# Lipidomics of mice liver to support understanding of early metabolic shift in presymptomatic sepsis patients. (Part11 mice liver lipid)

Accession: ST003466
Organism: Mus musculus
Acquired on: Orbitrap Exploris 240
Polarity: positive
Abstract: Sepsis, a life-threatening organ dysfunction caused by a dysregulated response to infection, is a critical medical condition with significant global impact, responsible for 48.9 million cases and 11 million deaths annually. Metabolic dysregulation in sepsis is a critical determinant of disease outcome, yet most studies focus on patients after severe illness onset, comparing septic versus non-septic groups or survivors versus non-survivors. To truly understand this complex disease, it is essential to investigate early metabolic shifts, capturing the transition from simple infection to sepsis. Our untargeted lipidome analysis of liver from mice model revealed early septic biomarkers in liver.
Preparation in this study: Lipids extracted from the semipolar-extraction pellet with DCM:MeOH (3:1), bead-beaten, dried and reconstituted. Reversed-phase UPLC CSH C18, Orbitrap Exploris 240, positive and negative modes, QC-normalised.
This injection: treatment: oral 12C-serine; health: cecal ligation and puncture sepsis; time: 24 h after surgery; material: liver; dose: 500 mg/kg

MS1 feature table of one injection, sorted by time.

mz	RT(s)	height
452.394	789	2.9e5
685.435	789	2.4e5
857.634	790	6.1e5
756.635	790	5.0e5
761.652	790	4.8e5
496.421	790	3.7e5
704.519	790	3.4e5
778.617	790	3.0e5
350.254	790	2.4e5
840.649	791	1.3e6
846.627	791	5.9e5
840.118	791	5.3e5
786.909	791	4.5e5
770.817	791	4.3e5
782.650	791	4.1e5
1074.306	791	3.9e5
791.582	791	3.6e5
614.484	791	2.7e5
774.565	791	1.3e6
794.581	791	1.1e6
836.616	791	9.8e5
768.555	791	7.4e5
758.568	791	6.8e5
725.536	791	6.2e5
285.221	791	6.1e5
776.193	791	6.0e5
592.566	791	6.0e5
789.079	791	5.9e5
721.202	791	5.7e5
803.714	791	5.7e5
711.524	791	5.7e5
777.235	791	5.5e5
784.579	791	5.4e5
818.598	791	5.0e5
1067.791	791	5.0e5
805.462	791	5.0e5
785.577	791	4.9e5
758.056	791	4.8e5
739.257	791	4.8e5
823.104	791	4.8e5
765.439	791	4.5e5
778.072	791	4.3e5
753.056	791	4.1e5
820.603	791	4.0e5
1097.314	791	3.8e5
726.201	791	2.6e5
203.086	792	1.1e6
805.590	792	1.0e6
745.548	792	1.0e6
803.467	792	9.8e5
614.551	792	9.8e5
812.470	792	8.4e5
803.921	792	7.9e5
736.040	792	7.8e5
805.342	792	7.4e5
818.226	792	7.2e5
799.961	792	7.0e5
829.108	792	6.6e5
786.601	792	6.6e5
789.246	792	6.2e5
824.608	792	6.2e5
992.736	792	6.1e5
716.527	792	5.9e5
743.880	792	5.8e5
710.504	792	5.7e5
523.451	792	5.6e5
763.437	792	5.5e5
787.077	792	5.4e5
752.557	792	5.3e5
741.548	792	4.9e5
680.566	792	4.5e5
728.537	792	4.4e5
699.471	792	4.4e5
796.416	792	4.4e5
864.639	792	4.3e5
368.425	792	3.9e5
754.557	792	3.7e5
847.621	792	3.6e5
816.473	792	3.6e5
512.416	792	3.4e5
556.441	792	3.2e5
739.400	792	3.0e5
759.566	793	1.1e6
792.457	793	1.1e6
792.583	793	8.9e5
810.598	793	8.6e5
734.967	793	7.8e5
763.563	793	7.7e5
747.882	793	7.6e5
776.574	793	7.6e5
812.598	793	7.6e5
650.572	793	7.4e5
765.062	793	7.3e5
758.223	793	7.2e5
838.114	793	6.5e5
771.468	793	5.8e5
796.210	793	5.6e5
1072.302	793	5.6e5
768.816	793	5.5e5
687.506	793	5.4e5
730.540	793	5.4e5
790.831	793	5.3e5
727.541	793	5.3e5
881.460	793	5.3e5
780.860	793	5.2e5
792.708	793	5.1e5
756.055	793	4.8e5
808.426	793	4.6e5
869.138	793	4.6e5
905.660	793	4.3e5
710.393	793	4.2e5
361.366	793	3.5e5
810.844	793	1.1e6
750.554	793	8.6e5
830.608	793	8.1e5
767.065	793	7.9e5
640.565	793	7.6e5
769.564	793	7.4e5
825.480	793	7.3e5
812.720	793	7.1e5
1204.775	793	7.1e5
774.319	793	7.1e5
809.093	793	5.9e5
792.335	793	5.8e5
797.837	793	5.7e5
701.522	793	5.4e5
807.094	793	5.4e5
837.289	793	5.2e5
888.650	793	5.0e5
785.452	793	4.9e5
1097.064	793	4.4e5
724.534	793	4.2e5
781.826	793	3.9e5
745.299	793	3.7e5
730.870	793	2.8e5
747.056	793	2.6e5
818.100	794	9.6e5
783.326	794	8.4e5
746.889	794	8.0e5
807.344	794	8.0e5
735.542	794	7.9e5
746.992	794	7.8e5
825.355	794	7.7e5
781.578	794	7.6e5
808.844	794	7.6e5
892.661	794	7.2e5
691.672	794	7.0e5
785.202	794	6.7e5
830.732	794	6.7e5
720.533	794	6.3e5
814.223	794	6.1e5
700.551	794	5.7e5
807.219	794	5.7e5
768.939	794	5.6e5
798.088	794	5.6e5
796.334	794	5.5e5
482.405	794	5.4e5
1125.831	794	5.2e5
894.658	794	5.0e5
726.820	794	4.9e5
915.676	794	4.8e5
570.457	794	4.8e5
742.104	794	4.7e5
774.070	794	4.7e5
600.572	794	4.5e5
827.605	794	4.5e5
878.647	794	4.2e5
850.997	794	3.7e5
978.760	794	3.7e5
764.895	794	3.6e5
1006.722	794	3.3e5
665.460	794	3.0e5
540.447	794	2.6e5
794.459	795	9.6e5
796.085	795	8.8e5
624.236	795	8.1e5
788.576	795	6.9e5
834.615	795	6.7e5
801.718	795	6.7e5
816.347	795	6.6e5
788.955	795	5.8e5
526.431	795	5.7e5
777.947	795	5.5e5
781.699	795	5.3e5
788.831	795	5.2e5
814.347	795	5.2e5
1111.323	795	5.2e5
847.121	795	5.0e5
916.085	795	4.9e5
778.578	795	4.9e5
839.866	795	4.7e5
796.462	795	4.7e5
438.379	795	4.1e5
819.850	795	4.0e5
843.369	795	3.7e5
787.575	795	3.5e5
856.631	795	3.3e5
822.602	795	7.5e5
790.582	795	7.5e5
757.557	795	6.8e5
770.566	795	6.5e5
814.474	795	6.3e5
828.983	795	5.5e5
841.614	795	5.5e5
861.631	795	5.2e5
808.969	795	5.2e5
821.652	795	4.8e5
890.653	795	4.6e5
763.188	795	4.5e5
827.234	795	4.1e5
904.474	795	3.2e5
779.575	796	7.7e5
816.101	796	7.7e5
803.092	796	7.2e5
788.706	796	7.2e5
825.607	796	7.0e5
828.608	796	6.2e5
777.828	796	6.0e5
827.107	796	5.4e5
750.109	796	5.4e5
779.354	796	4.6e5
737.215	796	4.4e5
834.365	796	4.3e5
783.452	796	4.3e5
756.734	796	4.2e5
753.445	796	3.8e5
916.284	796	2.8e5
858.129	796	2.8e5
813.684	797	7.0e5
790.459	797	7.0e5
818.563	797	6.2e5
828.734	797	6.1e5
801.470	797	6.0e5
810.472	797	5.7e5
836.239	797	5.3e5
865.636	797	5.3e5
795.962	797	5.2e5
848.873	797	5.2e5
777.696	797	5.1e5
1140.345	797	4.8e5
763.006	797	4.8e5
738.655	797	4.6e5
739.549	797	4.4e5
756.668	797	4.4e5
792.208	797	4.4e5
756.447	797	4.2e5
854.503	797	4.0e5
854.127	797	3.3e5
775.826	797	2.4e5
823.604	797	9.9e5
740.549	797	7.2e5
751.664	797	6.8e5
780.799	797	6.6e5
823.227	797	6.3e5
815.975	797	6.2e5
845.119	797	5.7e5
843.495	797	5.6e5
779.700	797	5.4e5
779.458	797	5.3e5
792.138	797	5.2e5
769.457	797	5.0e5
732.543	797	4.9e5
1154.853	797	4.7e5
843.623	797	4.7e5
938.686	797	4.7e5
779.825	797	4.5e5
772.319	797	4.3e5
872.680	797	4.2e5
834.235	797	4.2e5
1155.106	797	4.2e5
805.468	797	4.1e5
784.244	797	4.0e5
812.347	797	3.9e5
762.784	797	3.9e5
784.022	797	3.8e5
821.354	797	3.6e5
796.919	797	3.5e5
927.291	797	2.9e5
798.476	798	8.1e5
785.581	798	7.3e5
844.647	798	7.0e5
775.907	798	6.7e5
900.708	798	6.5e5
821.603	798	6.5e5
927.688	798	6.3e5
806.709	798	6.1e5
748.553	798	5.8e5
824.983	798	5.6e5
764.781	798	5.4e5
782.466	798	5.3e5
762.896	798	5.3e5
857.635	798	5.2e5
775.792	798	5.2e5
849.597	798	5.2e5
799.340	798	5.1e5
780.907	798	4.8e5
797.030	798	4.7e5
769.235	798	4.7e5
772.903	798	4.6e5
782.689	798	4.1e5
783.079	798	3.9e5
1169.366	798	3.9e5
1140.593	798	3.8e5
759.449	798	3.8e5
797.713	798	3.7e5
856.128	798	3.6e5
764.675	798	3.6e5
824.859	798	3.6e5
787.361	798	3.6e5
850.374	798	3.6e5
764.570	799	8.2e5
806.598	799	8.2e5
772.451	799	7.6e5
793.694	799	6.9e5
743.547	799	6.8e5
793.584	799	6.8e5
759.894	799	6.5e5
839.741	799	6.4e5
761.448	799	6.4e5
826.983	799	6.1e5
872.514	799	6.1e5
841.368	799	6.0e5
782.243	799	5.9e5
754.780	799	5.6e5
767.787	799	5.4e5
808.719	799	5.4e5
843.243	799	5.4e5
819.482	799	5.3e5
806.851	799	5.1e5
754.556	799	5.1e5
815.849	799	5.0e5
837.991	799	4.8e5
806.718	799	4.8e5
812.222	799	4.8e5
788.914	799	4.8e5
753.222	799	4.7e5
826.609	799	4.6e5
800.254	799	4.5e5
785.464	799	4.4e5
788.798	799	4.4e5
821.479	799	4.3e5
806.481	799	4.3e5
787.136	799	4.3e5
770.692	799	3.9e5
897.662	799	3.9e5
833.990	799	3.8e5
927.490	799	3.6e5
796.809	799	3.5e5
763.068	799	3.4e5
809.928	799	3.4e5
817.934	799	3.2e5
792.032	799	3.1e5
783.798	799	3.0e5
800.145	799	2.9e5
852.250	799	2.8e5
874.266	799	2.6e5
984.722	799	2.4e5
756.559	799	1.0e6
690.603	799	7.7e5
801.589	799	7.7e5
805.095	799	7.6e5
808.593	799	7.6e5
819.605	799	7.2e5
768.011	799	6.9e5
790.469	799	6.6e5
814.100	799	6.6e5
761.226	799	6.6e5
868.639	799	6.5e5
684.505	799	6.5e5
761.342	799	6.5e5
839.619	799	6.4e5
767.565	799	6.3e5
785.690	799	5.9e5
746.662	799	5.9e5
777.459	799	5.7e5
844.997	799	5.3e5
776.079	799	5.3e5
787.245	799	5.2e5
774.238	799	5.2e5
766.009	799	5.2e5
748.441	799	5.1e5
771.235	799	5.0e5
795.365	799	4.9e5
817.727	799	4.9e5
790.249	799	4.8e5
795.141	799	4.7e5
939.299	799	4.7e5
1183.874	799	4.6e5
765.901	799	4.6e5
766.120	799	4.5e5
758.115	799	4.5e5
808.149	799	4.5e5
783.911	799	4.4e5
832.487	799	4.4e5
834.118	799	4.2e5
754.668	799	4.1e5
779.018	799	4.1e5
879.647	799	4.1e5
800.037	799	4.1e5
811.262	799	3.8e5
